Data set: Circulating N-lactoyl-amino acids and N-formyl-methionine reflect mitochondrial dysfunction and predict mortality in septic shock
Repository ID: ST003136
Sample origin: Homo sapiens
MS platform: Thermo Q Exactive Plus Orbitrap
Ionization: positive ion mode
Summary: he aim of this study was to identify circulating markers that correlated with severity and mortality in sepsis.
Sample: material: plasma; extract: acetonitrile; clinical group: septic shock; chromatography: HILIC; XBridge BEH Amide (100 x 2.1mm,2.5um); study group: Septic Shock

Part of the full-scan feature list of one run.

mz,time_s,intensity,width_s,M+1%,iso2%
472.102,209,1.7e6,11,19,-
181.053,213,8.3e6,9,6,4
370.141,214,9.0e7,14,17,2
324.135,214,1.7e6,13,19,-
332.208,215,1.5e6,7,16,-
430.091,217,1.0e7,7,18,3
254.059,217,5.5e6,7,11,4
447.118,217,2.4e6,7,19,5
442.153,217,2.4e6,20,24,3
404.191,218,3.1e7,5,20,3
509.335,218,1.7e7,5,25,4
193.122,218,3.7e6,5,13,-
369.154,218,3.1e6,5,11,2
243.134,219,1.0e7,7,12,1
84.044,220,3.2e6,4,10,-
265.118,221,3.0e8,5,14,1
130.050,221,3.1e7,5,6,1
248.092,221,7.3e6,5,12,-
91.054,221,6.8e6,4,8,-
713.067,221,6.5e6,21,11,75
711.070,221,5.4e6,21,12,-
129.066,221,4.4e6,5,7,-
247.108,221,4.3e6,5,12,-
147.076,221,3.4e6,5,5,7
338.050,221,3.1e6,20,-,-
717.061,221,2.8e6,21,7,42
136.076,221,2.7e6,5,8,-
340.047,221,2.7e6,19,-,-
709.073,221,2.6e6,21,11,-
332.243,221,2.1e6,9,17,-
446.053,221,2.0e6,20,-,-
444.056,221,1.9e6,19,-,-
336.053,221,1.7e6,19,-,-
280.154,221,1.6e6,7,16,-
544.311,221,1.5e6,5,28,7
100.051,221,1.4e6,11,-,-
304.212,222,6.4e6,8,15,2
304.129,222,4.8e6,5,16,-
302.123,222,1.8e6,5,-,-
321.133,224,2.2e6,5,16,-
